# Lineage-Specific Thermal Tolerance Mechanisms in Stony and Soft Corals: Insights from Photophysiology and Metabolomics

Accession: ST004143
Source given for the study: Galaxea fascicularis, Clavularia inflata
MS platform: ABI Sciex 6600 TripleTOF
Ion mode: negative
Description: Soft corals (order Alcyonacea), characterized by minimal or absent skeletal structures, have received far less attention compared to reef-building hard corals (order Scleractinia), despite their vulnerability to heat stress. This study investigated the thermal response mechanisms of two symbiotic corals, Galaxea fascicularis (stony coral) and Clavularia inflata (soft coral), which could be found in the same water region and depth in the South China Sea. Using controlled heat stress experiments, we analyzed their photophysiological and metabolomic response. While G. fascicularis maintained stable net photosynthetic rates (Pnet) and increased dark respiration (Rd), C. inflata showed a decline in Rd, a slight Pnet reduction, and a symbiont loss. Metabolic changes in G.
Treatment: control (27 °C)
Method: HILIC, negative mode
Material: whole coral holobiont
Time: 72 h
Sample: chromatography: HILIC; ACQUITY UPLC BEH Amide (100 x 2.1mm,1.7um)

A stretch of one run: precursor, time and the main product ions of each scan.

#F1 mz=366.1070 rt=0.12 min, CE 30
{60.0181  67 | 61.9888  280 | 96.9588  170 | 125.0217  72 | 146.9685  222 | 265.1459  999 | 283.2659  72 | 284.2682  73 | 285.0424  73}

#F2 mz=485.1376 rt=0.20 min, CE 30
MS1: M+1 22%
{146.9643  7 | 265.1513  6 | 400.8579  6 | 400.8742  25 | 422.8680  6 | 466.8789  6 | 485.1386  999}

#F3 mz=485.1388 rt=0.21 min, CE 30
{400.8644  20 | 466.8698  10 | 485.1385  999}

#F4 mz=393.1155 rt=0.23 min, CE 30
{59.0142  145 | 61.9888  55 | 146.9655  205 | 188.9390  31 | 246.9599  61 | 248.9742  999 | 255.2384  62 | 265.1460  194 | 297.2413  38 | 393.1138  933}

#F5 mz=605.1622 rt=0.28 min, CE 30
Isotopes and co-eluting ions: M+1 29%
{146.9647  34 | 265.1414  8 | 350.1262  12 | 605.1602  999}

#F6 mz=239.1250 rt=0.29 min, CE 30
{74.9920  129 | 91.0221  77 | 116.9272  98 | 142.9257  82 | 143.1074  119 | 176.8955  179 | 176.9312  55 | 194.9052  112 | 195.1372  56 | 223.0284  999}

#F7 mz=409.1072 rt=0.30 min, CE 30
{265.1454  6 | 288.0763  14 | 409.1061  999}

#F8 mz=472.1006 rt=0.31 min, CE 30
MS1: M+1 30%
{61.9883  999 | 146.9660  26 | 248.9792  139 | 301.9302  45 | 346.1109  24 | 409.1087  53 | 410.1192  26 | 472.0966  28}

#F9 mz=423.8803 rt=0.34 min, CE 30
{59.0173  43 | 61.9883  244 | 79.9590  353 | 80.9652  355 | 96.9601  721 | 114.9250  181 | 146.9660  410 | 237.1067  87 | 256.2325  361 | 387.8976  999}

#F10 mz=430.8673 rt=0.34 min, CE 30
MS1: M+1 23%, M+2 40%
{59.0134  999 | 61.9898  215 | 79.9569  795 | 80.9198  123 | 96.9609  472 | 116.9273  148 | 159.9389  519 | 314.8774  243}

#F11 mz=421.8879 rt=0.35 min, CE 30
{79.9594  489 | 80.9620  281 | 96.9605  999 | 98.9527  155 | 114.9292  251 | 146.9711  189 | 295.2137  134 | 305.8215  410 | 306.8218  137}

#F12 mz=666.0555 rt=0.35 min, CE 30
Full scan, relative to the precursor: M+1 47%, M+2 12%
{666.0579  999}

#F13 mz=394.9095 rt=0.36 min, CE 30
{59.0167  999 | 114.9262  797 | 116.9304  602}

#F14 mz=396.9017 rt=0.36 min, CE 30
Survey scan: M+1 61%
{59.0124  623 | 96.9609  999}

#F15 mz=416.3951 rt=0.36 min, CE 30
{96.9576  999}

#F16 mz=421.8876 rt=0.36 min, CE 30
{79.9569  91 | 80.9639  274 | 96.9613  999 | 114.9262  435}

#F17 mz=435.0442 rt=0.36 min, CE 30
{59.0130  47 | 146.9656  249 | 265.1488  250 | 265.1627  100 | 310.8935  108 | 322.9839  147 | 350.1207  192 | 355.1169  116 | 365.0064  999 | 435.0426  727}

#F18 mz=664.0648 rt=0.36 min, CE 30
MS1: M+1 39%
{663.9664  16 | 664.0654  999 | 664.1580  10}

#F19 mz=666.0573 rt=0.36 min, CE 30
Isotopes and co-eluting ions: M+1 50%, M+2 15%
{666.0598  999}

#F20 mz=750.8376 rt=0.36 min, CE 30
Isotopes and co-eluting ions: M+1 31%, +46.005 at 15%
{666.0353  188 | 666.0574  999 | 666.1178  104 | 667.0580  105 | 712.8730  108 | 750.8353  266}

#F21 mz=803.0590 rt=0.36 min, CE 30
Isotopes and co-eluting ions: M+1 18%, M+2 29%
{802.6259  59 | 802.6505  30 | 802.7892  34 | 802.8439  77 | 802.9677  51 | 803.0727  999 | 803.1928  21 | 803.2167  21 | 803.2838  74 | 803.4315  21}

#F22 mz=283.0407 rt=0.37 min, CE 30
{79.9591  32 | 163.0234  999 | 283.0437  652}

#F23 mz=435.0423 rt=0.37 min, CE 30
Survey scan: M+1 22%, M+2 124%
{61.9921  61 | 146.9654  211 | 179.0400  311 | 265.1433  63 | 265.1552  284 | 310.8724  273 | 322.9951  418 | 355.1099  365 | 355.1222  219 | 365.0022  999}

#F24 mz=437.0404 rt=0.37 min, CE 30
{296.9571  108 | 327.1223  91 | 355.1254  95 | 366.9964  277 | 437.0424  999}

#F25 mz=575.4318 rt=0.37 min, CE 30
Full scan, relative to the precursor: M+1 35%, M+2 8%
{291.1606  15 | 563.3920  7 | 573.6035  5 | 575.4343  999}

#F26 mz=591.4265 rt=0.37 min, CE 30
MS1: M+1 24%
{307.1543  13 | 335.1898  7 | 575.4359  6 | 591.4274  999}

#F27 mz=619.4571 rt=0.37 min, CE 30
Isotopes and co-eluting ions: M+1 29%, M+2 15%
{335.1845  12 | 591.4111  13 | 591.4329  24 | 617.4765  10 | 619.4585  999}

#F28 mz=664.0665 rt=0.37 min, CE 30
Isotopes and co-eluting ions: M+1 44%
{619.4590  24 | 661.9536  8 | 664.0665  999}

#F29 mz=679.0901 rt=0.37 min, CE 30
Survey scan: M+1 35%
{331.2618  39 | 599.2905  46 | 641.1912  24 | 664.0383  24 | 664.0638  97 | 679.0867  999}

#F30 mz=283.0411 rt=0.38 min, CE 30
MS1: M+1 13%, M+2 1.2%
{65.9984  22 | 157.9708  22 | 163.0205  999 | 283.0424  551}

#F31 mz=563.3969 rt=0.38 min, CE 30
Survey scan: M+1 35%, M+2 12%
{307.1573  54 | 547.4049  28 | 563.3975  999}

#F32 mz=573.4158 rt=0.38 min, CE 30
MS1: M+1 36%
{291.1613  28 | 563.3945  41 | 571.5958  5 | 573.4180  999}

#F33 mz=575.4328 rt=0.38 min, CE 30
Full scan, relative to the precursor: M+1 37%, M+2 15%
{291.1614  30 | 575.4340  999}

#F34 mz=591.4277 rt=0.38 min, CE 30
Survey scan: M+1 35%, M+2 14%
{307.1568  17 | 335.1879  12 | 591.4256  999}

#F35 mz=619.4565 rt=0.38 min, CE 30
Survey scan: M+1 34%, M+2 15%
{335.1877  17 | 591.4289  27 | 619.4565  999}

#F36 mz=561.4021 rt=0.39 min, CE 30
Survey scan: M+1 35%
{263.1239  7 | 305.1386  6 | 307.1546  16 | 545.3913  73 | 559.6203  7 | 561.4061  999}

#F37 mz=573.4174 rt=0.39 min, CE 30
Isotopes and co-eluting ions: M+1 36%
{291.1629  41 | 573.4194  999}

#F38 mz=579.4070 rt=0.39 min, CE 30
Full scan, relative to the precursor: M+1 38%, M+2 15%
{323.1660  33 | 573.4251  15 | 579.4098  999}

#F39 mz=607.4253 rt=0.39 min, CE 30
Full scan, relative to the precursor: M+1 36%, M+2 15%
{351.1822  25 | 589.4153  7 | 607.4299  999}

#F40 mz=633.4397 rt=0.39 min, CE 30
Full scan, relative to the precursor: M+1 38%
{351.1816  16 | 617.4316  9 | 633.4420  999}

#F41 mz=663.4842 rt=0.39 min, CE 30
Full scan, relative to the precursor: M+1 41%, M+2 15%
{379.2138  13 | 519.3728  7 | 635.4536  49 | 663.4849  999}

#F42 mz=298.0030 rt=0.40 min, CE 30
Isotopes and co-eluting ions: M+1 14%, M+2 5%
{159.0346  118 | 218.0471  999}

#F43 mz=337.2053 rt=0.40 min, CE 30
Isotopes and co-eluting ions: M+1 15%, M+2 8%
{96.9601  63 | 337.2046  999}

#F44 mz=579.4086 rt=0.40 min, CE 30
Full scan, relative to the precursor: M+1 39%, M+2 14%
{323.1682  30 | 579.4086  999}

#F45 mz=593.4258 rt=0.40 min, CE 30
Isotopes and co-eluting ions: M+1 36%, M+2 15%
{309.1546  6 | 337.1825  14 | 579.4077  8 | 593.4255  999}

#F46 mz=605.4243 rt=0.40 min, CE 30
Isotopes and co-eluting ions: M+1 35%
{323.1687  13 | 593.4203  82 | 605.4247  999}

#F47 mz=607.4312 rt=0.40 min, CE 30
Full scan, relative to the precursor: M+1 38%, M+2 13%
{323.1681  8 | 351.1825  13 | 607.4328  999}

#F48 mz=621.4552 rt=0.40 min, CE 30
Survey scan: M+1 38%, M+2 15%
{337.1808  9 | 607.4291  19 | 621.4540  999}

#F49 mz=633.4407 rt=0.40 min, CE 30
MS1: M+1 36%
{351.1806  10 | 621.4565  48 | 633.4421  999}

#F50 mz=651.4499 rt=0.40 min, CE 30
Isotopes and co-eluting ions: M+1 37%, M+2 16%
{395.2047  12 | 633.4375  12 | 649.3776  6 | 651.4445  999}

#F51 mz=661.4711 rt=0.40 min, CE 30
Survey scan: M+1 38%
{379.2177  16 | 579.4069  6 | 651.4489  41 | 661.4709  999}

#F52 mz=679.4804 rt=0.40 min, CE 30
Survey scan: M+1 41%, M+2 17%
{395.2089  6 | 679.4798  999}

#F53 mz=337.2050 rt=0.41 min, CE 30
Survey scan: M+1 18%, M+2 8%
{96.9593  117 | 337.2053  999}

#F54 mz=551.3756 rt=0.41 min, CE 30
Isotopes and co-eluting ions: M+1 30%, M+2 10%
{295.1362  33 | 549.6341  7 | 551.3765  999}

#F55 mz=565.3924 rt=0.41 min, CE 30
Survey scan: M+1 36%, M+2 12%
{309.1518  31 | 565.3929  999}

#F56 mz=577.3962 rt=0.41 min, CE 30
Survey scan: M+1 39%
{295.1329  8 | 323.1665  14 | 565.3933  85 | 575.5562  6 | 577.3977  999}

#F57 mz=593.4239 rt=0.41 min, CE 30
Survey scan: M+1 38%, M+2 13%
{309.1515  9 | 337.1839  14 | 593.4236  999}

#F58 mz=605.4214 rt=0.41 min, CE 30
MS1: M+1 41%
{323.1684  17 | 593.4248  63 | 605.4224  999}

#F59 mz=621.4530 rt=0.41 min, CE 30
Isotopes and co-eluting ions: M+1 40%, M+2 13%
{337.1831  12 | 605.4200  7 | 621.4545  999}

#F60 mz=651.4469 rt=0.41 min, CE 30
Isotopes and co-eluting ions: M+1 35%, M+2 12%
{395.2131  10 | 621.4603  38 | 651.4484  999}
